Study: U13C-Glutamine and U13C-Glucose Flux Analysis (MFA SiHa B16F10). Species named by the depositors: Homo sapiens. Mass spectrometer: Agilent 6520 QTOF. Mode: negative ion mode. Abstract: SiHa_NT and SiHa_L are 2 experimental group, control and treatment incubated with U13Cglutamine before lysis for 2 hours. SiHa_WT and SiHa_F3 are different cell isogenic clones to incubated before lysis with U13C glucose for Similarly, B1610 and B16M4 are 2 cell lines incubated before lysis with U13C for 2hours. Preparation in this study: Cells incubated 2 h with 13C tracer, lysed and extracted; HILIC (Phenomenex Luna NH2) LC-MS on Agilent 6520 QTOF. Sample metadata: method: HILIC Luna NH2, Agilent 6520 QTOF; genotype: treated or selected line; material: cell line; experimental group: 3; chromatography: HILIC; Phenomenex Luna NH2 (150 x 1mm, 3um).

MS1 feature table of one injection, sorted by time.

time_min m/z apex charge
23.77 332.880 1.7e3 -
23.78 521.846 1.6e3 -
23.80 195.907 2.1e3 -
23.80 543.849 1.1e3 -
23.80 450.781 1.1e3 -
23.82 622.822 3.2e3 -
23.83 379.909 2.4e3 -
23.83 356.995 1.7e3 -
23.83 150.942 1.4e3 -
23.83 762.765 1.2e3 -
23.83 735.769 1.2e3 -
23.83 286.910 1.2e3 -
23.85 276.927 1.6e3 -
23.85 275.104 1.1e3 -
23.88 176.895 1.9e3 -
23.88 408.823 1.7e3 -
23.90 138.936 3.2e3 -
23.90 550.766 1.8e3 -
23.90 698.769 1.1e3 -
23.92 195.911 1.7e3 -
23.92 512.798 1.2e3 -
23.92 614.783 1.0e3 -
23.93 442.870 3.3e3 -
23.95 176.978 1.2e3 -
23.95 492.797 1.2e3 -
23.95 285.095 1.1e3 -
23.95 443.867 1.0e3 -
23.97 308.077 1.3e3 -
23.98 176.929 2.2e3 -
23.98 273.884 1.5e3 -
23.98 177.039 1.4e3 -
23.98 196.993 1.1e3 -
24.00 701.798 1.4e3 -
24.00 812.747 1.1e3 -
24.00 345.012 1.1e3 -
24.02 350.860 2.0e3 -
24.02 332.876 1.9e3 -
24.02 598.824 1.0e3 -
24.03 317.891 2.0e3 -
24.03 270.931 2.0e3 -
24.03 330.895 1.9e3 -
24.03 212.913 1.8e3 -
24.03 674.797 1.1e3 -
24.05 683.789 2.0e3 -
24.05 492.803 1.3e3 -
24.07 296.879 1.1e3 -
24.07 271.882 1.0e3 -
24.10 596.817 3.2e3 -
24.10 408.828 1.7e3 -
24.13 501.839 3.6e3 -
24.13 431.834 2.0e3 -
24.13 621.824 1.7e3 -
24.13 702.796 1.1e3 -
24.15 698.769 1.2e3 -
24.17 373.863 1.1e3 -
24.17 193.054 1.0e3 -
24.20 233.045 1.7e3 -
24.20 134.972 1.5e3 -
24.20 362.896 1.3e3 -
24.20 562.828 1.2e3 -
24.20 434.835 1.1e3 -
24.22 332.878 1.7e3 -
24.23 340.895 1.6e3 -
24.23 623.821 1.5e3 -
24.23 459.831 1.5e3 -
24.23 176.980 1.2e3 -
24.23 512.794 1.0e3 -
24.25 308.079 1.5e3 -
24.25 320.886 1.3e3 -
24.25 350.908 1.2e3 -
24.27 417.876 1.1e3 -
24.28 681.792 2.1e3 -
24.28 319.888 1.8e3 -
24.28 983.001 1.3e3 -
24.28 674.789 1.0e3 -
24.30 390.817 1.1e3 -
24.32 595.794 2.4e3 -
24.32 198.954 1.2e3 -
24.32 286.912 1.1e3 -
24.32 193.056 1.0e3 -
24.33 684.787 1.5e3 -
24.33 150.941 1.5e3 -
24.33 561.819 1.3e3 -
24.33 434.971 1.2e3 -
24.35 604.813 1.4e3 -
24.35 942.715 1.1e3 -
24.37 516.814 1.7e3 -
24.37 255.233 1.0e3 -
24.38 639.783 2.8e3 -
24.38 195.908 1.8e3 -
24.38 452.823 1.6e3 -
24.38 195.033 1.2e3 -
24.38 345.010 1.0e3 -
24.40 839.744 1.3e3 -
24.40 593.786 1.2e3 -
24.42 659.789 1.0e3 -
24.43 358.880 1.9e3 -
24.43 330.897 1.7e3 -
24.43 576.820 1.2e3 -
24.45 742.757 1.5e3 -
24.45 320.888 1.3e3 -
24.45 422.862 1.3e3 -
24.45 614.782 1.3e3 -
24.45 208.071 1.3e3 -
24.45 285.100 1.0e3 -
24.47 736.767 1.1e3 -
24.48 175.955 1.0e3 -
24.50 276.880 1.8e3 -
24.50 561.812 1.2e3 -
24.50 175.958 1.0e3 -
24.52 640.782 2.1e3 -
24.52 348.859 1.8e3 -
24.52 417.871 1.0e3 -
24.53 760.767 2.8e3 -
24.53 271.881 1.6e3 -
24.55 478.838 1.8e3 1
24.55 332.884 1.6e3 -
24.57 260.919 2.9e3 -
24.57 276.928 1.5e3 -
24.57 350.911 1.2e3 -
24.57 598.821 1.1e3 -
24.58 254.958 1.6e3 -
24.58 804.767 1.2e3 -
24.58 880.016 1.1e3 -
24.60 157.124 1.0e3 -
24.62 759.769 1.9e3 -
24.63 392.850 1.3e3 -
24.67 275.107 1.5e3 -
24.70 516.814 1.9e3 -
24.70 408.830 1.7e3 -
24.70 296.881 1.2e3 -
24.72 157.946 1.0e3 -
24.73 330.898 1.8e3 -
24.73 198.956 1.2e3 -
24.75 314.882 1.9e3 -
24.75 193.054 1.2e3 -
24.77 285.047 1.9e3 -
24.80 212.911 2.0e3 -
24.80 408.827 1.7e3 -
24.82 682.790 3.5e3 -
24.82 942.722 1.1e3 1
24.82 715.762 1.1e3 -
24.82 438.880 1.0e3 -
24.85 657.793 2.8e3 -
24.85 761.767 1.9e3 -
24.85 699.795 1.7e3 -
24.85 561.810 1.2e3 -
24.87 521.846 1.6e3 -
24.87 177.039 1.5e3 -
24.88 390.816 1.1e3 -
24.90 459.829 1.5e3 -
24.90 350.911 1.4e3 -
24.92 516.801 1.7e3 -
24.93 700.797 2.4e3 -
24.93 285.049 1.5e3 -
24.93 512.797 1.1e3 -
24.93 690.761 1.1e3 -
24.95 195.905 1.5e3 -
24.95 373.862 1.2e3 -
24.97 502.837 2.7e3 -
24.97 176.928 2.3e3 -
24.97 174.059 2.1e3 -
24.97 408.829 2.0e3 -
24.97 735.769 1.5e3 -
24.97 286.912 1.3e3 -
24.98 313.898 1.1e3 -
24.98 508.808 1.1e3 -
25.00 285.045 1.6e3 -
25.02 551.814 1.6e3 -
25.02 716.760 1.5e3 1
25.02 196.992 1.1e3 -
25.02 674.788 1.1e3 -
25.03 295.889 1.9e3 -
25.03 356.992 1.8e3 -
25.03 942.716 1.1e3 -
25.05 604.810 1.3e3 -
25.07 392.850 1.7e3 -
25.07 864.739 1.3e3 -
25.07 235.922 1.1e3 -
25.08 655.794 2.7e3 -
25.10 390.962 1.1e3 -
25.12 478.838 1.9e3 -
25.12 736.769 1.1e3 -
25.12 376.854 1.0e3 -
25.13 362.899 1.1e3 -
25.15 356.995 1.6e3 1
25.15 459.830 1.3e3 -
25.15 276.923 1.2e3 -
25.17 254.961 1.5e3 -
25.17 195.031 1.4e3 -
25.17 698.766 1.1e3 -
25.17 708.779 1.0e3 -
25.20 452.826 1.4e3 -
25.22 350.859 1.6e3 -
25.22 264.005 1.1e3 -
25.23 196.994 1.0e3 -
25.25 330.898 1.8e3 -
25.25 212.911 1.5e3 -
25.25 285.097 1.1e3 -
25.25 733.765 1.1e3 -
25.28 452.822 1.7e3 -
25.35 431.834 2.2e3 -
25.35 168.964 1.8e3 -
25.35 408.825 1.6e3 -
25.35 392.850 1.4e3 -
25.35 212.915 1.4e3 -
25.35 562.815 1.0e3 -
25.38 176.927 2.6e3 -
25.38 332.880 1.8e3 -
25.38 295.890 1.6e3 -
25.40 348.859 1.7e3 -
25.40 345.013 1.2e3 -
25.42 434.971 1.5e3 -
25.45 812.747 1.3e3 -
25.48 551.818 1.9e3 -
25.48 838.744 1.7e3 -
25.50 390.813 1.1e3 -
25.50 733.772 1.0e3 -
25.52 672.753 1.5e3 -
25.52 345.016 1.3e3 -
25.52 285.098 1.2e3 -
25.53 350.859 1.6e3 -
25.53 659.789 1.1e3 -
25.57 432.832 2.1e3 -
25.57 319.888 2.0e3 -
25.57 581.813 1.7e3 -
25.57 561.816 1.4e3 -
25.60 512.801 1.0e3 -
25.62 196.904 3.0e3 -
25.62 690.763 1.2e3 -
25.62 438.884 1.1e3 -
25.63 596.814 3.6e3 1
25.63 340.895 1.5e3 -
25.63 654.753 1.1e3 -
25.65 176.974 1.2e3 -
25.67 516.813 1.9e3 -
25.67 514.947 1.3e3 -
25.67 356.849 1.1e3 -
25.67 176.978 1.1e3 -
25.67 150.937 1.0e3 -
25.68 276.880 2.1e3 -
25.68 254.956 1.5e3 -
25.68 198.955 1.0e3 -
25.70 253.021 2.4e3 -
25.73 434.831 1.1e3 -
25.75 350.911 1.5e3 -
25.75 786.759 1.4e3 1
25.75 373.864 1.2e3 -
25.75 512.794 1.2e3 -
25.75 196.992 1.1e3 -
25.77 195.905 1.5e3 -
25.77 1001.919 1.4e3 -
25.80 537.807 2.2e3 -
25.80 270.931 1.3e3 -
25.82 193.054 1.1e3 -
25.83 551.810 1.6e3 -
25.85 521.846 1.4e3 -
25.85 134.972 1.4e3 -
25.87 408.830 1.4e3 -
25.87 804.766 1.2e3 -
25.87 733.768 1.1e3 -
25.88 516.809 1.8e3 -
25.88 604.813 1.2e3 -
25.90 275.884 1.9e3 -
25.90 331.000 1.3e3 -
25.90 273.885 1.1e3 -
25.90 837.746 1.1e3 -
25.92 332.881 1.7e3 -
25.92 212.916 1.5e3 -
25.92 195.913 1.3e3 -
25.92 175.956 1.2e3 -
25.93 307.081 1.3e3 -
25.95 295.889 1.9e3 -
25.95 702.796 1.2e3 -
25.95 673.765 1.0e3 -
25.97 374.854 2.0e3 1
25.97 561.815 1.3e3 -
25.98 314.880 2.2e3 -
26.00 276.931 1.4e3 -
26.00 176.977 1.1e3 -
26.02 942.717 1.1e3 -
26.02 157.947 1.1e3 -
26.05 698.760 1.3e3 -
26.05 150.939 1.2e3 -
26.07 254.906 3.0e3 1
26.08 254.956 1.4e3 -
26.08 555.813 1.1e3 -
26.10 778.774 1.2e3 -
26.10 576.824 1.1e3 -
26.12 516.812 2.1e3 -
26.12 812.748 1.3e3 1
26.12 208.068 1.1e3 -
26.13 320.886 1.5e3 -
26.13 175.955 1.0e3 -
26.13 355.856 1.0e3 -
26.17 285.048 2.2e3 -
26.17 614.784 1.5e3 -
26.18 637.785 2.4e3 -
26.18 593.779 1.3e3 -
26.20 699.794 1.6e3 -
26.22 330.901 1.5e3 -
26.22 598.827 1.3e3 -
26.23 726.788 1.3e3 -
26.23 562.825 1.1e3 -
26.25 734.769 2.5e3 -
26.25 838.744 1.7e3 -
26.27 358.884 1.5e3 -
26.27 273.884 1.2e3 -
26.27 390.966 1.2e3 -
26.28 276.879 1.9e3 -
26.28 195.909 1.4e3 -
26.28 786.758 1.1e3 -
26.28 193.053 1.1e3 -
26.30 413.827 3.7e3 -
26.30 612.785 3.3e3 -
26.30 408.830 1.2e3 -
26.30 177.040 1.2e3 -
26.30 382.904 1.1e3 -
26.32 553.818 2.8e3 -
26.32 260.918 2.4e3 -
26.32 708.775 1.6e3 -
26.32 459.831 1.5e3 1
26.32 270.931 1.5e3 -
26.32 176.979 1.1e3 -
26.33 478.839 2.2e3 -
26.33 379.910 2.0e3 -
26.33 374.857 1.9e3 -
26.33 630.793 1.8e3 -
26.33 362.897 1.3e3 -
26.33 538.804 1.2e3 1
26.33 840.739 1.2e3 -
26.33 624.818 1.1e3 -
26.35 295.891 1.7e3 -
26.35 216.918 1.1e3 -
26.37 339.897 3.7e3 -
26.37 270.880 3.6e3 -
26.37 864.739 1.4e3 -
26.37 208.934 1.3e3 -
26.38 212.913 1.2e3 -
26.40 358.880 1.6e3 -
26.40 735.770 1.5e3 -
26.42 350.859 1.5e3 -
26.42 175.958 1.1e3 -
26.43 762.765 1.2e3 -
26.45 560.806 2.9e3 -
26.45 613.786 1.8e3 -
26.45 254.957 1.3e3 -
26.45 307.078 1.2e3 -
26.45 168.965 1.1e3 -
26.47 399.863 3.5e3 -
26.47 317.892 1.8e3 -
26.47 736.769 1.2e3 -
26.48 595.797 2.8e3 -
26.48 195.914 1.6e3 -
26.48 452.822 1.5e3 -
26.48 286.913 1.5e3 -
26.48 417.872 1.2e3 -
26.50 332.884 2.0e3 -
26.50 330.849 1.9e3 -
26.50 195.031 1.2e3 -
26.53 598.821 1.3e3 -
26.53 273.885 1.1e3 -
26.55 260.920 2.8e3 -
26.55 340.896 1.6e3 -
26.55 1001.923 1.2e3 -
26.55 146.029 1.1e3 -
26.55 196.996 1.0e3 -
26.57 554.817 2.2e3 -
26.57 516.799 1.9e3 -
26.57 350.912 1.3e3 -
26.57 150.940 1.3e3 -
26.58 314.881 2.3e3 -
26.58 374.852 2.1e3 -
26.58 716.759 1.8e3 1
26.58 362.899 1.1e3 -
26.60 235.922 1.1e3 -
26.62 400.862 2.0e3 -
26.62 254.953 1.5e3 -
26.62 408.826 1.3e3 -
26.62 270.934 1.2e3 -
26.62 193.054 1.1e3 -
26.63 658.791 2.3e3 -
26.63 561.810 1.4e3 -
26.63 438.887 1.0e3 -
26.65 276.881 2.4e3 -
26.65 356.998 1.5e3 -
26.65 195.912 1.4e3 -
26.65 345.015 1.2e3 -
26.65 216.914 1.1e3 -
26.67 345.011 1.3e3 -
26.68 554.814 2.0e3 -
26.68 733.771 1.3e3 -
26.68 593.776 1.2e3 -
26.68 690.760 1.1e3 -
26.70 210.919 3.4e3 -
26.70 550.768 2.1e3 -
26.70 434.971 1.6e3 -
26.70 313.900 1.2e3 -
26.72 330.852 1.6e3 -
26.73 672.751 1.5e3 -
